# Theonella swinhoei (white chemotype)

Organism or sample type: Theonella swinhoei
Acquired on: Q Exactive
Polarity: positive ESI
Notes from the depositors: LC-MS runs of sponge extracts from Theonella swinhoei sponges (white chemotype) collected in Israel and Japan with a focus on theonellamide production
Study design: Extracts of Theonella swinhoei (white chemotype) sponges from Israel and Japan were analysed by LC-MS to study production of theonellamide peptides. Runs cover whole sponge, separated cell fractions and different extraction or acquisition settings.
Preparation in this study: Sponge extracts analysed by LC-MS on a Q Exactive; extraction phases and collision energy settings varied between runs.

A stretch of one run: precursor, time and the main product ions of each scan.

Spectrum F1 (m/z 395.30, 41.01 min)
393.2968 : 1000; 149.0233 : 500; 150.0267 : 480; 151.0283 : 319; 281.1715 : 87; 341.2361 : 77; 395.3029 : 46; 152.0314 : 33; 393.2118 : 31

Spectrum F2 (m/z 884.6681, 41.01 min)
227.2004 : 1000; 228.2038 : 153; 149.0233 : 140; 71.0863 : 111; 95.0860 : 42; 87.0446 : 42; 89.0603 : 37; 81.0705 : 35; 117.0913 : 34

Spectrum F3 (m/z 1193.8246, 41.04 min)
413.2658 : 1000; 301.1406 : 446; 414.2690 : 245; 149.0233 : 138; 189.0157 : 138; 171.0053 : 109; 353.1266 : 102; 302.1440 : 71; 315.1475 : 61; 335.1162 : 48

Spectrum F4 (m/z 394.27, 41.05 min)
149.0233 : 1000; 150.0266 : 562; 151.0283 : 70; 167.0340 : 56; 168.0371 : 30

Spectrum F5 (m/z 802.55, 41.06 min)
413.2658 : 1000; 301.1406 : 231; 414.2690 : 208

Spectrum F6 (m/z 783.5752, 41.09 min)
393.2976 : 1000; 413.2665 : 332; 301.1404 : 317; 394.3015 : 277; 71.0864 : 181; 57.0708 : 134; 59.0501 : 71; 414.2673 : 62; 189.0162 : 57; 281.1717 : 48

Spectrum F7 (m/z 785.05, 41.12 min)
393.2971 : 1000; 413.2658 : 471; 394.3005 : 298; 414.2692 : 162; 301.1407 : 101; 395.3030 : 55; 281.1722 : 33

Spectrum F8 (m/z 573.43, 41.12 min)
555.3203 : 1000; 443.1949 : 531; 315.1476 : 330; 341.2364 : 289; 333.1579 : 207; 331.0695 : 152; 203.0225 : 141; 556.3239 : 140; 397.2624 : 136; 341.3025 : 120

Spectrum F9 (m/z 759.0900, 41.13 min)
241.1796 : 1000; 259.1899 : 959; 315.1477 : 501; 575.2921 : 397; 687.4144 : 353; 260.1934 : 225; 333.1581 : 191; 371.3139 : 189; 463.1635 : 179; 427.2742 : 167

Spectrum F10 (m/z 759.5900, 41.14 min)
241.1796 : 1000; 259.1903 : 951; 315.1473 : 360; 575.2880 : 317; 463.1644 : 200; 687.4158 : 199; 393.2968 : 196; 333.1583 : 187; 371.3135 : 187; 242.1823 : 159

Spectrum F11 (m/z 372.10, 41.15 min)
129.0547 : 1000; 111.0444 : 754; 147.0650 : 148; 130.0580 : 84; 112.0477 : 61

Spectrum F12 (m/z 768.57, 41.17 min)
149.0233 : 1000; 167.0338 : 125; 150.0266 : 114; 394.3006 : 99; 395.3033 : 91; 353.1260 : 61; 393.2972 : 54; 202.9848 : 44; 117.0913 : 37; 315.1096 : 35

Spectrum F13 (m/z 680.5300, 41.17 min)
255.2316 : 1000; 393.2970 : 278; 312.3259 : 204; 256.2349 : 189; 227.2002 : 117; 394.3021 : 89; 309.2026 : 86; 199.1687 : 69; 495.2650 : 63; 315.1480 : 53

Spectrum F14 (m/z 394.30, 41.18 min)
149.0233 : 1000; 150.0267 : 573; 394.3010 : 191; 151.0284 : 78; 167.0340 : 63; 281.1725 : 48; 168.0378 : 36

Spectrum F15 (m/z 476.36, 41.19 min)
133.0860 : 1000; 353.1267 : 815; 315.1466 : 625; 222.9910 : 615; 227.2004 : 613; 241.0014 : 506; 321.1115 : 495; 333.1572 : 430; 208.9861 : 429; 335.1162 : 413

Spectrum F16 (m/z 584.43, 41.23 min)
315.1473 : 1000; 333.1578 : 519; 555.3204 : 374; 575.2890 : 248; 203.0225 : 246; 443.1960 : 235; 427.2736 : 218; 463.1634 : 191; 316.1510 : 152; 297.1360 : 139

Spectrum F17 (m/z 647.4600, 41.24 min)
647.4587 : 1000; 441.2915 : 263; 393.2972 : 157; 347.1766 : 122; 442.2949 : 83; 591.3959 : 67; 310.3105 : 56; 338.3414 : 53; 315.1466 : 44; 385.2286 : 42

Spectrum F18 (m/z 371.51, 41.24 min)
129.0547 : 1000; 111.0444 : 730; 147.0651 : 152; 130.0580 : 79; 112.0477 : 53

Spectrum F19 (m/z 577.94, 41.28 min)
555.3203 : 1000; 315.1473 : 855; 443.1954 : 684; 333.1580 : 566; 556.3238 : 475; 203.0227 : 387; 331.0696 : 219; 444.1985 : 193; 185.0124 : 189; 316.1504 : 160

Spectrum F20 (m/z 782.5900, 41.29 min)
393.2970 : 1000; 413.2656 : 480; 394.3004 : 173; 414.2691 : 94; 301.1405 : 85

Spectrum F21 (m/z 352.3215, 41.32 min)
81.0705 : 1000; 95.0861 : 960; 57.0707 : 772; 71.0863 : 742; 109.1016 : 651; 69.0707 : 601; 83.0861 : 526; 67.0550 : 495; 97.1017 : 406; 123.1171 : 281

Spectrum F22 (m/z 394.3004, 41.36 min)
149.0234 : 1000; 150.0268 : 509; 71.0863 : 175; 57.0708 : 134; 72.0897 : 38

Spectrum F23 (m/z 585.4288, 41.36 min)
315.1473 : 1000; 333.1581 : 631; 203.0227 : 464; 221.0331 : 155; 555.3206 : 151; 316.1507 : 150; 443.1976 : 136; 185.0123 : 129; 297.1366 : 118; 427.2748 : 116

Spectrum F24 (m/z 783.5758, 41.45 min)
393.2974 : 1000; 413.2660 : 360; 394.3017 : 270; 301.1411 : 229; 59.0500 : 176; 189.0162 : 117; 281.1729 : 114; 414.2694 : 107; 171.0052 : 77; 71.0862 : 66

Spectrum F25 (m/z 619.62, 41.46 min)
227.2006 : 1000; 199.1693 : 844; 171.1016 : 314; 255.2317 : 267; 175.1331 : 196; 310.3104 : 191; 228.2044 : 163; 393.2975 : 161; 171.1381 : 158; 231.1592 : 135

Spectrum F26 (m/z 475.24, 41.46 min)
315.1469 : 1000; 333.1578 : 709; 133.0860 : 521; 203.0226 : 466; 353.1271 : 410; 222.9911 : 292; 207.1015 : 282; 335.1167 : 225; 316.1508 : 221; 202.9848 : 215

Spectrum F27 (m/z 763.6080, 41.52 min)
393.2972 : 1000; 394.3010 : 278; 59.0500 : 156; 281.1718 : 97; 57.0343 : 31

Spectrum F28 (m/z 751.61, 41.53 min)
393.2972 : 1000; 413.2659 : 329; 394.3006 : 257; 414.2695 : 101; 301.1409 : 75; 315.1473 : 47; 383.2046 : 31

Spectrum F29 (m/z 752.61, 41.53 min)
393.2971 : 1000; 413.2657 : 306; 394.3004 : 297; 227.2004 : 115; 414.2692 : 105; 315.1468 : 76; 301.1407 : 67; 383.2036 : 53; 233.1743 : 47; 395.3037 : 47

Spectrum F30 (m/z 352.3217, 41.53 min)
95.0861 : 1000; 81.0705 : 926; 57.0707 : 686; 71.0863 : 628; 109.1016 : 583; 67.0550 : 475; 83.0861 : 465; 69.0706 : 464; 97.1017 : 335; 123.1170 : 283

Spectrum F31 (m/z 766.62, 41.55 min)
394.3006 : 1000; 393.2972 : 947; 395.3036 : 201

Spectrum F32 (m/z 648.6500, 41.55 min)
441.2916 : 1000; 347.1767 : 523; 393.2974 : 452; 310.3103 : 381; 338.3414 : 375; 442.2947 : 362; 591.3965 : 287; 312.3259 : 235; 275.2733 : 229; 321.3147 : 210

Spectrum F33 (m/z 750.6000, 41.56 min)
393.2971 : 1000; 413.2658 : 583; 394.3005 : 195; 414.2693 : 147; 301.1407 : 112; 315.1473 : 45

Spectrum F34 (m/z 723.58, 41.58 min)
413.2660 : 1000; 414.2692 : 324; 393.2973 : 322; 301.1408 : 224; 394.3006 : 84; 315.1471 : 77; 233.1748 : 62; 415.2726 : 51; 621.4184 : 50; 227.2006 : 49

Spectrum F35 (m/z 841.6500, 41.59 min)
413.2661 : 1000; 393.2970 : 746; 315.1470 : 683; 795.5412 : 484; 737.4985 : 473; 563.3767 : 473; 679.4584 : 471; 621.4176 : 452; 447.2914 : 400; 414.2690 : 349

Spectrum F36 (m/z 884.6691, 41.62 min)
227.2005 : 1000; 228.2038 : 153; 199.1693 : 113; 255.2317 : 105; 149.0233 : 57; 71.0863 : 52; 89.0603 : 34; 95.0861 : 33

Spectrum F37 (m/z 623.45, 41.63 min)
393.2973 : 1000; 253.1409 : 468; 394.3007 : 264; 621.4162 : 148; 312.3260 : 93; 175.1330 : 86; 254.1442 : 69; 284.2945 : 61; 313.2038 : 51; 233.1743 : 50

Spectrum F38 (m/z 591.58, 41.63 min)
227.2005 : 1000; 199.1694 : 830; 310.3102 : 195; 353.1270 : 175; 175.1330 : 154; 282.2788 : 146; 228.2040 : 129; 284.2946 : 108; 335.1165 : 106; 315.1474 : 99

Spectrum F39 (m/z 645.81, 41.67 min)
253.1409 : 1000; 441.2917 : 794; 413.2661 : 780; 310.3104 : 373; 338.3414 : 361; 414.2692 : 359; 347.1769 : 355; 591.3956 : 229; 254.1445 : 219; 303.3043 : 214

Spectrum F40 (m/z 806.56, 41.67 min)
413.2658 : 1000; 414.2691 : 990; 301.1407 : 277; 415.2720 : 208; 302.1440 : 135; 416.2742 : 39; 396.4201 : 34

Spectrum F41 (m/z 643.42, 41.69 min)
253.1409 : 1000; 413.2660 : 818; 641.4566 : 323; 414.2694 : 255; 301.1408 : 166; 254.1442 : 148; 233.1745 : 93; 621.4189 : 69; 563.3772 : 62; 447.2914 : 56

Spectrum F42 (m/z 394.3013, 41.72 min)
149.0234 : 1000; 150.0267 : 583; 71.0863 : 162; 57.0708 : 131; 151.0283 : 68; 72.0897 : 44

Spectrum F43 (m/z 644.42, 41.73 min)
253.1409 : 1000; 413.2661 : 790; 414.2694 : 263; 301.1410 : 171; 254.1442 : 152; 642.4613 : 152; 233.1746 : 114; 563.3773 : 82; 505.3346 : 76; 447.2930 : 76

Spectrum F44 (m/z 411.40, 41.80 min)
301.1407 : 1000; 189.0157 : 274; 171.0052 : 169; 149.0233 : 127; 150.0268 : 68

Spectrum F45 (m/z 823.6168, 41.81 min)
227.2005 : 1000; 59.0500 : 173; 228.2038 : 152; 71.0863 : 36; 87.0447 : 30

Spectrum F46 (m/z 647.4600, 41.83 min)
647.4589 : 1000; 441.2916 : 246; 347.1769 : 124; 442.2951 : 85; 338.3415 : 77; 310.3105 : 71; 591.3960 : 68; 233.1749 : 45; 385.2289 : 44; 303.3044 : 42

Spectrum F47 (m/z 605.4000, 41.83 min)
353.1269 : 1000; 175.1330 : 547; 335.1166 : 460; 233.1747 : 265; 413.2660 : 263; 483.1329 : 246; 217.1046 : 223; 241.0017 : 220; 563.3775 : 210; 213.1461 : 185

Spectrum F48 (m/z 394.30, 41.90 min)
149.0234 : 1000; 150.0267 : 571; 151.0284 : 73; 167.0339 : 62; 394.3005 : 38; 168.0373 : 31

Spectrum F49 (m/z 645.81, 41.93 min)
441.2915 : 1000; 253.1408 : 873; 413.2660 : 712; 347.1768 : 409; 591.3956 : 302; 414.2693 : 297; 254.1444 : 198; 301.1413 : 183; 385.2285 : 169; 338.3412 : 164

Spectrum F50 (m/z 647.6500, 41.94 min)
441.2913 : 1000; 347.1767 : 477; 442.2949 : 350; 591.3959 : 285; 338.3409 : 175; 310.3103 : 170; 385.2286 : 161; 291.1141 : 152; 592.4005 : 140; 348.1800 : 113

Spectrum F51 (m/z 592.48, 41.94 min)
227.2004 : 1000; 199.1692 : 863; 255.2316 : 414; 171.1379 : 251; 175.1329 : 185; 310.3096 : 166; 228.2038 : 158; 285.0098 : 143; 353.1271 : 139; 200.1726 : 127

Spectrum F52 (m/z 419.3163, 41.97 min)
71.0863 : 1000; 149.0234 : 946; 57.0707 : 540; 85.1018 : 393; 150.0266 : 89; 89.0603 : 77; 95.0860 : 61; 72.0896 : 61; 241.0021 : 60; 222.9911 : 59

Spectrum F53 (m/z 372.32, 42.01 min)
129.0547 : 1000; 111.0444 : 715; 285.0093 : 465; 147.0651 : 169; 286.0096 : 138; 287.0067 : 101; 355.0696 : 82; 130.0580 : 74; 268.2631 : 68; 112.0477 : 65

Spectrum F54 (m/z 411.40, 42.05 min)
301.1407 : 1000; 189.0160 : 253; 149.0234 : 193; 171.0053 : 169; 150.0268 : 106; 409.1829 : 45

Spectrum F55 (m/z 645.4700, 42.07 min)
253.1409 : 1000; 413.2661 : 756; 441.2917 : 577; 414.2694 : 287; 347.1768 : 228; 301.1407 : 188; 254.1443 : 179; 591.3956 : 152; 233.1747 : 121; 621.4197 : 96

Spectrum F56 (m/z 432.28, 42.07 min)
133.0861 : 1000; 311.2936 : 824; 149.0232 : 470; 177.1122 : 270; 329.1783 : 248; 328.1796 : 242; 313.2037 : 240; 312.2979 : 225; 227.1999 : 225; 353.1257 : 224

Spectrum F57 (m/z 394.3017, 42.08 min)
149.0234 : 1000; 150.0267 : 557; 71.0863 : 154; 57.0707 : 120; 151.0284 : 76; 72.0896 : 44

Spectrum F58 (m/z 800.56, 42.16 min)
227.2005 : 1000; 228.2036 : 593; 279.1599 : 526; 335.1150 : 263; 353.1266 : 253; 229.2054 : 115; 280.1624 : 115; 413.2678 : 111; 250.1770 : 101; 233.1746 : 90

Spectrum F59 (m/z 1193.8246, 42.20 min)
413.2660 : 1000; 301.1407 : 442; 414.2693 : 233; 189.0159 : 134; 171.0052 : 104; 149.0234 : 87; 302.1441 : 66

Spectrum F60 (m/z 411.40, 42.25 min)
301.1408 : 1000; 189.0159 : 246; 171.0051 : 177; 149.0233 : 64; 409.1818 : 39

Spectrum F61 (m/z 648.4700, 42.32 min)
648.4614 : 1000; 441.2913 : 456; 227.2003 : 345; 347.1765 : 240; 442.2943 : 168; 591.3952 : 138; 291.1140 : 87; 385.2295 : 84; 233.1746 : 70; 393.2965 : 67

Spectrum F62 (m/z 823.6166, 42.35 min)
227.2005 : 1000; 59.0500 : 253; 228.2039 : 161; 87.0446 : 45; 117.0913 : 42; 71.0863 : 38; 95.0861 : 33

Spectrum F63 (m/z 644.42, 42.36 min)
253.1409 : 1000; 413.2661 : 798; 414.2693 : 258; 301.1409 : 178; 254.1443 : 151; 621.4182 : 84; 233.1747 : 82; 563.3772 : 67; 505.3354 : 66; 447.2915 : 61

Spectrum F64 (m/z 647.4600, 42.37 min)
647.4584 : 1000; 441.2914 : 252; 347.1767 : 120; 227.2003 : 92; 442.2946 : 85; 591.3962 : 63; 385.2290 : 44; 291.1139 : 38; 592.3999 : 32; 233.1748 : 29

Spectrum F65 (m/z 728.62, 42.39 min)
393.2974 : 1000; 413.2658 : 705; 338.3414 : 516; 563.3758 : 333; 477.2104 : 298; 233.1747 : 282; 505.3367 : 253; 447.2914 : 241; 353.1259 : 235; 679.4590 : 234

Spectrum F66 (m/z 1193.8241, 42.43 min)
413.2660 : 1000; 301.1407 : 463; 414.2692 : 241; 189.0158 : 133; 171.0052 : 91; 149.0233 : 73; 302.1440 : 70

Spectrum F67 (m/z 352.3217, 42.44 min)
81.0705 : 1000; 95.0861 : 982; 109.1016 : 604; 57.0708 : 603; 71.0863 : 542; 69.0707 : 537; 67.0550 : 521; 83.0862 : 434; 97.1017 : 353; 123.1171 : 336

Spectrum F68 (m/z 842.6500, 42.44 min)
255.2317 : 1000; 413.2656 : 238; 256.2346 : 227; 737.5005 : 170; 505.3320 : 154; 621.4146 : 148; 795.5446 : 143; 271.2260 : 139; 389.2485 : 135; 414.2697 : 126

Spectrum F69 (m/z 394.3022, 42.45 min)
149.0234 : 1000; 150.0267 : 583; 71.0863 : 160; 57.0707 : 142; 151.0284 : 67; 72.0896 : 47; 58.0741 : 34

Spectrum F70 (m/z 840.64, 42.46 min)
255.2316 : 1000; 413.2663 : 596; 414.2686 : 255; 449.3338 : 191; 256.2353 : 158; 271.2259 : 143; 301.1409 : 134; 737.4993 : 89; 447.2911 : 55; 233.1746 : 52

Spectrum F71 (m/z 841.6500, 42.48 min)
255.2317 : 1000; 413.2659 : 628; 414.2687 : 206; 256.2348 : 174; 679.4590 : 121; 621.4172 : 114; 531.2564 : 111; 563.3755 : 106; 447.2921 : 101; 505.3355 : 101

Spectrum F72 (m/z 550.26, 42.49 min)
227.2004 : 1000; 221.9608 : 923; 199.1693 : 898; 337.1794 : 793; 266.9585 : 654; 531.2565 : 646; 353.1269 : 596; 239.9714 : 535; 195.0839 : 394; 325.1796 : 382

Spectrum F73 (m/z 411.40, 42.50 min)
301.1407 : 1000; 189.0159 : 270; 171.0053 : 174; 149.0233 : 151; 150.0267 : 98; 409.1823 : 43

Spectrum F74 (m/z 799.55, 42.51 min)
227.2005 : 1000; 228.2039 : 442; 279.1595 : 74; 229.2067 : 60; 413.2674 : 42; 353.1262 : 34; 335.1170 : 34

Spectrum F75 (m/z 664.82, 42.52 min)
227.2005 : 1000; 175.1330 : 304; 495.2661 : 247; 149.0235 : 207; 311.2941 : 188; 157.1225 : 128; 621.4175 : 125; 233.1747 : 123; 439.2035 : 120; 505.3342 : 107

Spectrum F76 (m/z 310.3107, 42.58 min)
69.0707 : 1000; 83.0862 : 979; 97.1018 : 828; 161.0962 : 759; 57.0708 : 716; 95.0861 : 637; 135.0442 : 611; 71.0863 : 605; 81.0705 : 588; 109.1017 : 398

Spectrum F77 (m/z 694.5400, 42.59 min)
413.2661 : 1000; 414.2693 : 257; 301.1409 : 214; 311.2942 : 120; 233.1747 : 82; 309.2784 : 52; 302.1443 : 37; 227.2005 : 36; 353.1270 : 34; 679.4604 : 32

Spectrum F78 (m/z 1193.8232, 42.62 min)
413.2660 : 1000; 301.1408 : 448; 414.2693 : 243; 189.0159 : 126; 171.0053 : 97; 149.0233 : 92; 302.1440 : 73

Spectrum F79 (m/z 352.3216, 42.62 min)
95.0861 : 1000; 81.0705 : 931; 57.0707 : 592; 109.1016 : 575; 71.0863 : 525; 69.0707 : 498; 67.0550 : 487; 83.0862 : 420; 97.1017 : 320; 123.1171 : 314

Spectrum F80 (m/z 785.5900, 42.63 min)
393.2972 : 1000; 413.2660 : 494; 394.3004 : 338; 414.2696 : 180; 301.1409 : 91; 395.3043 : 61; 415.2731 : 36; 281.1720 : 34

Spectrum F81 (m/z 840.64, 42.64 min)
227.2005 : 1000; 255.2317 : 495; 199.1693 : 472; 149.0234 : 175; 228.2039 : 149; 256.2352 : 87; 117.0913 : 81; 413.2658 : 73; 200.1727 : 61; 175.1331 : 43

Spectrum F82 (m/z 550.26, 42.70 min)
221.9609 : 1000; 266.9586 : 958; 227.2005 : 886; 199.1693 : 832; 353.1272 : 824; 337.1795 : 720; 531.2565 : 686; 239.9715 : 671; 355.0697 : 469; 265.9624 : 455

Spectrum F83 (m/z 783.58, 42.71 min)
393.2974 : 1000; 413.2661 : 495; 394.3007 : 252; 414.2693 : 132; 301.1410 : 86; 227.2006 : 57; 228.2038 : 37

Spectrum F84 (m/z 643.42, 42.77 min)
253.1409 : 1000; 413.2661 : 807; 414.2693 : 247; 301.1409 : 162; 254.1444 : 151; 641.4380 : 70; 233.1748 : 66; 283.2625 : 50; 621.4167 : 50; 211.0939 : 48

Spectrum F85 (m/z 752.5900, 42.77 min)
227.2005 : 1000; 413.2659 : 375; 228.2038 : 164; 414.2694 : 131; 301.1405 : 79

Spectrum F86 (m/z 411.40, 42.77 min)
301.1408 : 1000; 189.0158 : 245; 149.0234 : 210; 171.0053 : 172; 150.0267 : 106

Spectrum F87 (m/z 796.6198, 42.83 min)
149.0234 : 1000; 227.2005 : 616; 71.0863 : 159; 167.0340 : 111; 57.0707 : 105; 228.2039 : 100; 59.0500 : 33; 255.2315 : 32; 199.1694 : 31

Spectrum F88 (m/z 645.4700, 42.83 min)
253.1409 : 1000; 441.2916 : 926; 413.2660 : 852; 347.1767 : 382; 414.2695 : 300; 591.3958 : 281; 254.1445 : 194; 301.1407 : 190; 385.2291 : 151; 291.1145 : 106

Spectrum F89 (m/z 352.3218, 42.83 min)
95.0861 : 1000; 81.0705 : 865; 57.0707 : 656; 109.1016 : 574; 71.0863 : 547; 69.0707 : 493; 67.0550 : 460; 83.0862 : 407; 97.1017 : 350; 123.1171 : 308

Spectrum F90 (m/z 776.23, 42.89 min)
774.5206 : 1000; 773.5172 : 643; 355.0696 : 500; 359.0280 : 366; 299.0613 : 333; 285.0094 : 284; 356.0702 : 169; 360.0288 : 107; 223.0636 : 99; 300.0624 : 76

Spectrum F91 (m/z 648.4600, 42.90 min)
648.4615 : 1000; 312.3257 : 971; 441.2914 : 482; 347.1768 : 240; 227.2004 : 234; 442.2943 : 156; 313.3288 : 146; 591.3956 : 133; 385.2291 : 83; 291.1141 : 79

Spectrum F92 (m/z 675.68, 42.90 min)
338.3415 : 1000; 393.2979 : 578; 321.3149 : 564; 233.1747 : 557; 303.3044 : 523; 284.2949 : 372; 339.3449 : 282; 621.4194 : 216; 563.3773 : 213; 312.3264 : 213

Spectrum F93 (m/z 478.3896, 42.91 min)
88.1126 : 1000; 89.0602 : 221; 149.0233 : 171; 71.0863 : 147; 57.0707 : 139; 59.0499 : 99; 133.0860 : 68; 88.0763 : 63; 89.1158 : 57; 95.0860 : 51

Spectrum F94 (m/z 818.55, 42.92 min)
818.5467 : 1000; 429.2387 : 54; 312.3247 : 28; 413.2662 : 24; 233.1748 : 11; 816.5601 : 10; 284.2952 : 9

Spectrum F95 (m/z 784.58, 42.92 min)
393.2970 : 1000; 413.2658 : 504; 394.3003 : 289; 414.2688 : 163; 301.1407 : 92; 395.3033 : 48; 227.2004 : 36

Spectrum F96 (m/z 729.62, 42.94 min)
312.3258 : 1000; 413.2655 : 938; 393.2969 : 689; 353.1268 : 426; 477.2091 : 361; 233.1746 : 344; 338.3409 : 283; 335.1161 : 242; 301.1406 : 181; 313.3287 : 175

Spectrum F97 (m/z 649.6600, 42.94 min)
312.3257 : 1000; 647.4585 : 462; 313.3289 : 225; 441.2914 : 151; 227.2004 : 118; 347.1766 : 73; 442.2947 : 71; 591.3953 : 35; 291.1142 : 33; 233.1746 : 32

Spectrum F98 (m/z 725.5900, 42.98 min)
413.2658 : 1000; 414.2690 : 347; 301.1406 : 208; 415.2724 : 57; 302.1438 : 41; 233.1746 : 41; 389.2511 : 33; 447.2921 : 33; 227.2000 : 31; 563.3752 : 31

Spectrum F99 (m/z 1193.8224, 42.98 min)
413.2658 : 1000; 301.1407 : 456; 414.2691 : 252; 189.0158 : 134; 171.0052 : 94; 149.0233 : 84; 302.1439 : 79

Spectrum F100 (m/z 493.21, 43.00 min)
353.1269 : 1000; 335.1162 : 492; 268.9588 : 339; 241.0018 : 332; 327.2531 : 313; 266.9589 : 298; 222.9910 : 245; 354.1301 : 215; 286.9693 : 183; 149.0233 : 164

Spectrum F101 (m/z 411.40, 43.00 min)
301.1408 : 1000; 189.0160 : 264; 171.0051 : 167; 149.0234 : 140; 150.0267 : 79; 409.1812 : 43

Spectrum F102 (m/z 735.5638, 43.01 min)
227.2005 : 1000; 59.0500 : 218; 228.2038 : 160; 57.0344 : 43; 87.0447 : 41; 57.0707 : 33; 117.0913 : 33

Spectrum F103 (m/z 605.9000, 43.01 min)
353.1271 : 1000; 227.2005 : 602; 335.1163 : 520; 175.1330 : 393; 312.3260 : 257; 483.1327 : 214; 222.9912 : 213; 233.1747 : 205; 354.1303 : 196; 241.0018 : 183

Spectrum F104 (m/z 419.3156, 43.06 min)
149.0233 : 1000; 71.0863 : 870; 57.0707 : 503; 85.1018 : 397; 150.0267 : 97; 89.0602 : 53; 72.0896 : 47; 241.0017 : 42; 69.0706 : 39; 222.9909 : 38

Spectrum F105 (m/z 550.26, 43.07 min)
221.9608 : 1000; 266.9585 : 783; 239.9714 : 634; 227.2004 : 604; 337.1794 : 558; 353.1269 : 540; 199.1692 : 498; 355.0698 : 416; 265.9624 : 373; 531.2568 : 347

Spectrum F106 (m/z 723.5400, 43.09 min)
413.2659 : 1000; 414.2691 : 208; 301.1408 : 197; 312.3257 : 33

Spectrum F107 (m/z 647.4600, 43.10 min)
312.3257 : 1000; 647.4588 : 427; 441.2915 : 110; 347.1766 : 56; 442.2946 : 39; 334.3074 : 34

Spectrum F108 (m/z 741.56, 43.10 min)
413.2658 : 1000; 299.0615 : 396; 312.3258 : 204; 359.0279 : 199; 301.1408 : 197; 233.1746 : 144; 414.2690 : 124; 621.4180 : 110; 737.5012 : 108; 300.0616 : 107

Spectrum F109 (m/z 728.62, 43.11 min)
312.3256 : 1000; 413.2661 : 262; 414.2693 : 260; 393.2964 : 197; 415.2719 : 163; 233.1743 : 127; 338.3417 : 91; 353.1284 : 88; 301.1405 : 86; 563.3757 : 85

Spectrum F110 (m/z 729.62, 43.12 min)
312.3255 : 1000; 413.2657 : 257; 393.2968 : 235; 313.3287 : 192; 353.1268 : 133; 233.1746 : 93; 335.1168 : 92; 414.2683 : 73; 338.3416 : 65; 301.1409 : 55

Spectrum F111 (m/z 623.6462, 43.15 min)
312.3258 : 1000; 313.3290 : 224; 59.0500 : 145; 227.2005 : 102

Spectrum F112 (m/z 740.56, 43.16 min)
299.0612 : 1000; 312.3260 : 471; 359.0286 : 420; 413.2664 : 386; 175.1330 : 373; 344.9760 : 202; 300.0620 : 186; 239.0943 : 166; 233.1739 : 156; 227.2009 : 156

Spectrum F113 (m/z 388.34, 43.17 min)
129.0547 : 1000; 111.0444 : 540; 147.0651 : 274; 285.0093 : 230; 355.0695 : 197; 133.0860 : 122; 312.3256 : 83; 356.0699 : 69; 130.0581 : 68; 286.0097 : 57

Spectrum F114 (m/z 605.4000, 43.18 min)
227.2004 : 1000; 353.1269 : 902; 335.1162 : 440; 312.3259 : 360; 175.1330 : 249; 483.1324 : 204; 241.0016 : 194; 354.1302 : 177; 595.2578 : 157; 371.0073 : 155

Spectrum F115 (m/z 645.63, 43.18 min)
253.1408 : 1000; 441.2913 : 806; 413.2659 : 717; 334.3075 : 582; 347.1764 : 364; 414.2688 : 282; 312.3258 : 247; 591.3948 : 240; 643.4529 : 200; 301.1402 : 191

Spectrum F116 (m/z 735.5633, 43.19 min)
227.2005 : 1000; 59.0500 : 306; 228.2039 : 155; 57.0344 : 54; 117.0913 : 49; 149.0234 : 44; 87.0447 : 43; 71.0863 : 40; 57.0707 : 36

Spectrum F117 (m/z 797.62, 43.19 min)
227.2004 : 1000; 255.2317 : 520; 279.1587 : 177; 228.2040 : 154; 413.2656 : 117; 795.5352 : 105; 256.2351 : 100; 312.3259 : 86

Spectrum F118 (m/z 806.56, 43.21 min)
413.2659 : 1000; 414.2692 : 949; 301.1407 : 272; 415.2719 : 196; 302.1443 : 140; 312.3257 : 73; 416.2754 : 30
